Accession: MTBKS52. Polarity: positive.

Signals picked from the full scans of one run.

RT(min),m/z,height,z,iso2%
10.33,101.973,3.0e0,-,-
10.34,130.007,1.3e1,-,-
10.34,101.507,6.4e0,-,-
10.35,160.984,5.1e0,-,-
10.36,182.990,3.9e1,-,-
10.38,145.942,2.3e1,-,-
10.38,115.969,1.7e1,-,-
10.38,101.086,1.0e1,-,-
10.38,101.501,6.5e0,-,-
10.38,119.050,5.1e0,-,-
10.38,155.981,6.7e0,-,-
10.38,101.040,6.7e0,-,-
10.40,102.510,5.6e0,-,-
10.41,113.966,4.1e1,-,-
10.41,156.968,2.0e1,-,-
10.41,476.288,9.1e0,-,-
10.41,143.054,5.1e0,-,-
10.42,111.524,3.1e1,-,-
10.43,149.953,1.6e1,-,-
10.43,117.957,7.1e0,-,-
10.43,141.960,6.5e1,-,-
10.44,128.954,3.1e1,-,-
10.44,139.998,2.4e1,-,-
10.44,354.263,1.0e1,-,-
10.45,110.021,7.4e1,-,-
10.45,284.895,6.1e0,-,-
10.46,182.987,4.8e1,-,-
10.47,142.979,1.2e1,-,-
10.47,169.969,1.2e1,-,-
10.49,159.972,2.1e1,-,-
10.49,114.022,6.9e0,-,-
10.49,109.015,3.0e0,-,-
10.49,126.956,3.0e0,-,-
10.51,167.005,4.2e0,-,-
10.53,101.005,5.1e0,-,-
10.54,101.513,8.1e0,-,-
10.54,148.989,3.0e0,-,-
10.54,115.964,1.3e1,-,-
10.54,147.969,1.2e1,-,-
10.55,186.968,9.8e1,-,-
